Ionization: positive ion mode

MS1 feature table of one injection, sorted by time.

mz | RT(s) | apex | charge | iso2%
538.523 | 1049 | 5.3e1 | - | -
536.512 | 1049 | 5.0e1 | - | -
522.487 | 1049 | 4.4e1 | - | -
534.497 | 1049 | 4.0e1 | - | -
753.399 | 1049 | 3.9e1 | - | -
525.512 | 1049 | 2.9e1 | - | -
523.496 | 1049 | 2.5e1 | - | -
494.456 | 1049 | 2.1e1 | - | -
505.440 | 1049 | 2.0e1 | - | -
632.597 | 1050 | 6.1e1 | - | -
714.657 | 1050 | 3.3e1 | - | -
627.546 | 1050 | 2.6e1 | - | -
742.490 | 1050 | 1.5e1 | - | -
537.509 | 1050 | 4.4e1 | - | -
649.619 | 1050 | 4.3e1 | - | -
524.513 | 1050 | 3.7e1 | - | -
698.211 | 1050 | 3.7e1 | - | -
510.492 | 1050 | 3.7e1 | - | -
633.614 | 1050 | 3.3e1 | - | -
716.685 | 1050 | 2.9e1 | - | -
571.487 | 1050 | 2.7e1 | - | -
371.273 | 1050 | 2.2e1 | - | -
335.279 | 1050 | 1.8e1 | - | -
366.322 | 1050 | 1.6e1 | - | -
602.551 | 1051 | 5.1e1 | - | -
563.519 | 1051 | 3.8e1 | - | -
581.565 | 1051 | 3.7e1 | - | -
512.511 | 1051 | 3.5e1 | - | -
685.201 | 1051 | 2.1e1 | - | -
102.088 | 1051 | 1.7e1 | - | -
236.978 | 1051 | 1.5e1 | - | -
738.693 | 1051 | 1.2e1 | - | -
111.017 | 1051 | 1.0e1 | - | -
660.633 | 1051 | 5.6e1 | - | -
593.564 | 1051 | 5.2e1 | - | -
624.635 | 1051 | 5.1e1 | - | -
589.525 | 1051 | 4.1e1 | - | -
401.281 | 1051 | 3.9e1 | - | -
628.566 | 1051 | 3.7e1 | - | -
496.472 | 1051 | 2.4e1 | - | -
112.087 | 1051 | 2.2e1 | - | -
554.551 | 1052 | 4.8e1 | - | -
676.658 | 1052 | 4.6e1 | - | -
623.612 | 1052 | 4.2e1 | - | -
658.617 | 1052 | 4.1e1 | - | -
642.567 | 1052 | 3.7e1 | - | -
518.457 | 1052 | 2.8e1 | - | -
703.683 | 1052 | 2.2e1 | - | -
410.346 | 1052 | 1.8e1 | - | -
687.202 | 1052 | 1.1e1 | - | -
646.614 | 1052 | 6.2e1 | 1 | -
616.575 | 1052 | 5.2e1 | - | -
672.632 | 1052 | 5.1e1 | - | -
617.559 | 1052 | 3.9e1 | - | -
587.526 | 1052 | 3.8e1 | - | -
600.534 | 1052 | 3.5e1 | - | -
539.514 | 1052 | 3.2e1 | - | -
640.565 | 1053 | 3.9e1 | - | -
694.705 | 1053 | 3.5e1 | - | -
313.232 | 1053 | 3.4e1 | - | -
585.488 | 1053 | 2.8e1 | - | -
661.469 | 1053 | 4.6e1 | - | -
357.261 | 1053 | 4.5e1 | - | -
694.497 | 1053 | 4.3e1 | - | -
706.708 | 1053 | 3.2e1 | - | -
124.086 | 1053 | 1.4e1 | - | -
540.538 | 1054 | 5.4e1 | - | -
663.460 | 1054 | 4.0e1 | - | -
652.649 | 1054 | 3.9e1 | - | -
730.694 | 1054 | 2.9e1 | - | -
626.539 | 1054 | 2.5e1 | - | -
557.442 | 1054 | 2.3e1 | - | -
494.471 | 1054 | 2.2e1 | - | -
250.179 | 1054 | 1.8e1 | - | -
666.668 | 1055 | 4.0e1 | - | -
102.128 | 1055 | 3.8e1 | - | -
549.510 | 1055 | 2.9e1 | - | -
675.660 | 1055 | 2.9e1 | - | -
415.299 | 1055 | 2.6e1 | - | -
473.353 | 1055 | 1.9e1 | - | -
751.511 | 1055 | 3.4e1 | - | -
217.105 | 1055 | 3.2e1 | - | -
385.290 | 1055 | 3.1e1 | - | -
339.352 | 1055 | 2.6e1 | - | -
653.665 | 1055 | 2.3e1 | - | -
509.462 | 1055 | 1.9e1 | - | -
610.606 | 1056 | 6.3e1 | - | -
638.637 | 1056 | 5.3e1 | - | -
536.508 | 1056 | 4.6e1 | - | -
607.584 | 1056 | 4.4e1 | - | -
445.315 | 1056 | 4.0e1 | - | -
721.501 | 1056 | 1.7e1 | - | -
550.523 | 1056 | 5.4e1 | - | -
341.263 | 1056 | 2.0e1 | - | -
707.723 | 1056 | 1.6e1 | - | -
265.966 | 1057 | 5.2e1 | - | -
676.669 | 1057 | 4.2e1 | - | -
129.990 | 1057 | 3.0e1 | - | -
708.505 | 1057 | 5.3e1 | - | -
158.966 | 1057 | 5.0e1 | - | -
